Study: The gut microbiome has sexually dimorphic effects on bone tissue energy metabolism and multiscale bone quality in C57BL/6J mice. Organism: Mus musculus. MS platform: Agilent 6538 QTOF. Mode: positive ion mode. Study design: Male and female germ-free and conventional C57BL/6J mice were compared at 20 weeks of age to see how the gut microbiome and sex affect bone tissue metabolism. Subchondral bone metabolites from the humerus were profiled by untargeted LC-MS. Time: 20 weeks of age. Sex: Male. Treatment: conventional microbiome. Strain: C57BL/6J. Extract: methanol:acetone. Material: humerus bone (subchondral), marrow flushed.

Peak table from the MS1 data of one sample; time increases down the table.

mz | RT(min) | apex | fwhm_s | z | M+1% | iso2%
498.992 | 3.34 | 8.1e3 | 22 | - | - | -
131.959 | 3.34 | 6.5e3 | 11 | - | - | -
362.917 | 3.36 | 7.2e3 | 12 | - | - | -
139.104 | 3.38 | 6.8e3 | 5 | - | - | -
437.183 | 3.38 | 6.8e3 | 7 | - | - | -
431.010 | 3.41 | 8.2e3 | 8 | - | - | -
566.979 | 3.41 | 7.0e3 | 18 | - | - | -
176.141 | 3.43 | 5.5e3 | 10 | - | - | -
620.402 | 3.45 | 7.5e3 | 18 | 2 | 66 | -
595.349 | 3.45 | 7.2e3 | 16 | - | - | -
1065.641 | 3.48 | 7.8e3 | 5 | - | - | -
628.336 | 3.48 | 7.4e3 | 7 | - | - | -
1109.663 | 3.48 | 5.6e3 | 8 | - | - | -
264.850 | 3.50 | 8.2e3 | 10 | - | - | -
196.860 | 3.50 | 7.3e3 | 5 | - | - | -
138.904 | 3.50 | 4.9e3 | 8 | - | - | -
258.812 | 3.52 | 6.3e3 | 10 | - | - | -
272.787 | 3.54 | 6.2e3 | 15 | - | - | -
176.150 | 3.54 | 5.0e3 | 11 | - | - | -
398.735 | 3.54 | 4.0e3 | 12 | - | - | -
114.088 | 3.57 | 6.0e3 | 10 | - | - | -
107.070 | 3.57 | 5.8e3 | 22 | - | - | -
224.862 | 3.57 | 3.8e3 | 14 | - | - | -
632.563 | 3.57 | 3.8e3 | 7 | - | - | -
572.325 | 3.57 | 3.7e3 | 5 | - | - | -
101.058 | 3.59 | 5.9e3 | 11 | - | - | -
122.160 | 3.59 | 5.0e3 | 12 | - | - | -
222.864 | 3.59 | 5.0e3 | 29 | - | - | -
270.792 | 3.59 | 4.8e3 | 12 | - | - | -
530.623 | 3.59 | 3.1e3 | 7 | - | - | -
448.660 | 3.59 | 3.0e3 | 8 | - | - | -
274.784 | 3.61 | 3.0e3 | 7 | - | - | -
286.765 | 3.63 | 4.6e3 | 11 | - | - | -
290.760 | 3.63 | 3.3e3 | 7 | - | - | -
116.887 | 3.66 | 7.7e3 | 26 | - | - | -
288.765 | 3.66 | 5.7e3 | 12 | - | - | -
1125.639 | 3.66 | 5.7e3 | 11 | 1 | 62 | -
304.735 | 3.66 | 5.4e3 | 10 | - | - | -
627.265 | 3.66 | 5.3e3 | 12 | - | - | -
625.272 | 3.75 | 5.3e3 | 8 | - | - | -
609.304 | 3.75 | 4.8e3 | 5 | - | - | -
104.680 | 3.77 | 5.7e3 | 14 | - | - | -
104.758 | 3.77 | 4.4e3 | 12 | - | - | -
152.051 | 3.77 | 3.1e3 | 5 | - | - | -
104.733 | 3.79 | 4.7e3 | 8 | - | - | -
105.179 | 3.79 | 4.5e3 | 18 | - | - | -
104.776 | 3.79 | 3.8e3 | 11 | - | - | -
1169.664 | 3.82 | 7.5e3 | 12 | 1 | 60 | -
240.834 | 3.82 | 3.4e3 | 14 | - | - | -
104.833 | 3.82 | 3.4e3 | 11 | - | - | -
594.340 | 3.84 | 6.3e3 | 5 | - | - | -
238.836 | 3.84 | 4.1e3 | 23 | - | - | -
254.810 | 3.84 | 4.1e3 | 11 | - | - | -
166.128 | 3.84 | 3.4e3 | 18 | - | - | -
318.157 | 3.86 | 7.9e3 | 8 | - | - | -
184.089 | 3.86 | 5.5e3 | 18 | - | - | -
671.292 | 3.88 | 5.0e3 | 8 | - | - | -
134.028 | 3.88 | 4.6e3 | 10 | - | - | -
681.323 | 3.91 | 7.7e3 | 8 | - | - | -
697.292 | 3.91 | 4.2e3 | 7 | - | - | -
229.149 | 3.93 | 3.8e3 | 7 | - | - | -
124.148 | 3.95 | 3.5e3 | 27 | - | - | -
264.839 | 3.97 | 5.6e3 | 15 | - | - | -
234.891 | 3.97 | 5.6e3 | 15 | - | - | -
258.896 | 3.97 | 4.5e3 | 8 | - | - | -
106.948 | 3.97 | 3.9e3 | 7 | - | - | -
176.141 | 4.00 | 4.2e3 | 8 | - | - | -
222.164 | 4.02 | 7.2e3 | 29 | - | - | -
608.369 | 4.02 | 4.4e3 | 10 | - | - | -
616.355 | 4.04 | 6.1e3 | 11 | - | - | -
406.881 | 4.07 | 6.3e3 | 23 | - | - | -
571.260 | 4.07 | 6.2e3 | 7 | - | - | -
773.934 | 4.11 | 7.6e3 | 5 | - | - | -
457.967 | 4.11 | 7.0e3 | 5 | - | - | -
481.940 | 4.11 | 6.8e3 | 5 | - | - | -
521.927 | 4.11 | 6.2e3 | 8 | - | - | -
170.982 | 4.13 | 6.7e3 | 10 | - | - | -
318.977 | 4.13 | 5.7e3 | 5 | - | - | -
741.322 | 4.13 | 4.3e3 | 5 | - | - | -
384.967 | 4.16 | 7.6e3 | 12 | - | - | -
104.509 | 4.18 | 4.1e3 | 11 | - | - | -
104.502 | 4.22 | 4.3e3 | 7 | - | - | -
295.924 | 4.22 | 4.2e3 | 10 | - | - | -
104.588 | 4.22 | 2.7e3 | 12 | - | - | -
106.112 | 4.25 | 8.3e3 | 11 | - | - | -
638.367 | 4.25 | 6.1e3 | 7 | - | - | -
160.132 | 4.27 | 8.1e3 | 19 | - | - | -
390.906 | 4.27 | 6.6e3 | 12 | - | - | -
232.891 | 4.27 | 5.1e3 | 7 | - | - | -
288.174 | 4.29 | 5.9e3 | 12 | - | - | -
384.960 | 4.32 | 7.2e3 | 18 | - | - | -
311.898 | 4.34 | 6.0e3 | 29 | - | - | -
253.939 | 4.34 | 5.3e3 | 5 | - | - | -
350.920 | 4.34 | 4.4e3 | 8 | - | - | -
170.037 | 4.34 | 4.0e3 | 12 | - | - | -
594.865 | 4.34 | 2.8e3 | 8 | - | - | -
384.967 | 4.36 | 8.3e3 | 7 | - | - | -
116.102 | 4.36 | 6.3e3 | 59 | - | - | -
106.062 | 4.36 | 4.4e3 | 26 | - | - | -
164.139 | 4.36 | 4.3e3 | 15 | - | - | -
130.155 | 4.38 | 5.3e3 | 57 | - | - | -
785.344 | 4.38 | 4.3e3 | 5 | - | - | -
104.513 | 4.38 | 3.1e3 | 12 | - | - | -
416.910 | 4.41 | 5.6e3 | 20 | - | - | -
604.899 | 4.41 | 3.2e3 | 11 | - | - | -
327.877 | 4.43 | 4.3e3 | 19 | - | - | -
151.126 | 4.43 | 4.1e3 | 22 | - | - | -
269.917 | 4.45 | 4.6e3 | 22 | - | - | -
668.367 | 4.47 | 5.1e3 | 7 | - | - | -
741.378 | 4.47 | 4.9e3 | 7 | - | - | -
473.874 | 4.50 | 3.6e3 | 12 | - | - | -
457.900 | 4.50 | 3.1e3 | 14 | - | - | -
104.534 | 4.50 | 3.1e3 | 8 | - | - | -
232.891 | 4.52 | 5.5e3 | 12 | - | - | -
541.866 | 4.52 | 4.2e3 | 5 | - | - | -
135.102 | 4.52 | 3.7e3 | 16 | - | - | -
226.948 | 4.54 | 6.7e3 | 25 | - | - | -
248.866 | 4.54 | 5.7e3 | 12 | - | - | -
106.948 | 4.54 | 5.5e3 | 11 | - | - | -
353.877 | 4.54 | 4.2e3 | 10 | - | - | -
190.908 | 4.57 | 7.3e3 | 11 | - | - | -
462.855 | 4.57 | 6.0e3 | 11 | - | - | -
107.070 | 4.57 | 5.8e3 | 37 | - | - | -
394.869 | 4.57 | 5.5e3 | 8 | - | - | -
478.830 | 4.57 | 5.3e3 | 7 | - | - | -
208.147 | 4.57 | 5.3e3 | 31 | - | - | -
131.959 | 4.57 | 3.3e3 | 11 | - | - | -
410.840 | 4.59 | 5.2e3 | 11 | - | - | -
316.200 | 4.61 | 7.1e3 | 11 | - | - | -
124.920 | 4.61 | 5.2e3 | 14 | - | - | -
104.367 | 4.63 | 8.2e3 | 16 | - | - | -
160.127 | 4.63 | 7.2e3 | 22 | - | - | -
328.009 | 4.66 | 5.5e3 | 11 | - | - | -
327.984 | 4.68 | 6.7e3 | 8 | - | - | -
338.247 | 4.72 | 7.9e3 | 16 | - | - | -
209.983 | 4.72 | 7.5e3 | 10 | - | - | -
194.010 | 4.75 | 7.3e3 | 10 | - | - | -
210.043 | 4.77 | 7.0e3 | 19 | - | - | -
724.516 | 4.79 | 8.5e3 | 14 | - | - | -
812.513 | 4.79 | 6.2e3 | 10 | - | - | -
134.016 | 4.81 | 8.2e3 | 15 | - | - | -
114.088 | 4.81 | 6.4e3 | 25 | - | - | -
118.063 | 4.81 | 6.4e3 | 12 | - | - | -
923.611 | 4.81 | 6.0e3 | 5 | - | - | -
240.241 | 4.81 | 5.9e3 | 16 | - | - | -
193.120 | 4.84 | 6.2e3 | 5 | - | - | -
752.547 | 4.84 | 4.8e3 | 10 | - | - | -
133.100 | 4.86 | 8.5e3 | 10 | - | - | -
115.048 | 4.86 | 7.7e3 | 10 | - | - | -
784.476 | 4.88 | 7.5e3 | 7 | - | - | -
288.068 | 4.88 | 6.6e3 | 29 | - | - | -
420.247 | 4.91 | 7.1e3 | 15 | - | - | -
453.157 | 4.91 | 6.4e3 | 15 | - | - | -
728.406 | 4.93 | 8.3e3 | 8 | 2 | 78 | -
126.019 | 4.95 | 8.1e3 | 29 | - | - | -
317.153 | 4.95 | 7.9e3 | 7 | - | - | -
347.287 | 4.97 | 8.1e3 | 7 | - | - | -
489.113 | 4.97 | 8.1e3 | 23 | - | - | -
173.199 | 4.97 | 7.5e3 | 8 | - | - | -
112.895 | 4.97 | 7.5e3 | 27 | - | - | -
185.953 | 4.97 | 7.3e3 | 29 | - | - | -
214.222 | 4.97 | 5.6e3 | 5 | - | - | -
156.135 | 4.97 | 5.1e3 | 7 | - | - | -
360.998 | 5.00 | 8.2e3 | 11 | - | - | -
376.970 | 5.00 | 7.7e3 | 11 | - | - | -
420.989 | 5.00 | 7.2e3 | 7 | - | - | -
405.017 | 5.00 | 6.5e3 | 8 | - | - | -
145.166 | 5.00 | 5.7e3 | 8 | - | - | -
245.950 | 5.00 | 5.6e3 | 7 | - | - | -
486.317 | 5.00 | 4.9e3 | 7 | - | - | -
406.123 | 5.00 | 2.8e3 | 10 | - | - | -
130.084 | 5.02 | 8.1e3 | 8 | - | - | -
207.992 | 5.02 | 6.3e3 | 8 | - | - | -
120.063 | 5.02 | 5.4e3 | 8 | - | - | -
212.140 | 5.02 | 4.8e3 | 61 | - | - | -
355.043 | 5.04 | 5.9e3 | 7 | - | - | -
261.128 | 5.04 | 5.4e3 | 59 | - | - | -
147.087 | 5.04 | 5.3e3 | 34 | - | - | -
114.891 | 5.04 | 4.3e3 | 18 | - | - | -
220.059 | 5.04 | 4.1e3 | 15 | - | - | -
488.229 | 5.06 | 3.5e3 | 7 | - | - | -
144.045 | 5.09 | 8.2e3 | 10 | - | - | -
511.091 | 5.09 | 5.4e3 | 18 | - | - | -
124.369 | 5.09 | 3.5e3 | 16 | - | - | -
495.123 | 5.11 | 8.4e3 | 20 | - | - | -
166.128 | 5.11 | 7.7e3 | 106 | - | - | -
332.034 | 5.11 | 5.7e3 | 26 | - | - | -
425.748 | 5.11 | 4.9e3 | 5 | - | - | -
165.985 | 5.13 | 7.8e3 | 10 | - | - | -
856.534 | 5.13 | 5.4e3 | 5 | - | - | -
556.199 | 5.13 | 5.2e3 | 10 | - | - | -
828.502 | 5.13 | 5.2e3 | 8 | - | - | -
750.421 | 5.13 | 4.4e3 | 7 | - | - | -
124.268 | 5.13 | 4.1e3 | 16 | - | - | -
742.430 | 5.16 | 6.4e3 | 10 | 2 | 80 | -
130.155 | 5.16 | 3.4e3 | 49 | - | - | -
395.097 | 5.16 | 2.8e3 | 7 | - | - | -
858.514 | 5.18 | 6.1e3 | 22 | 1 | 65 | -
348.007 | 5.18 | 5.8e3 | 22 | - | - | -
448.225 | 5.18 | 4.9e3 | 7 | - | - | -
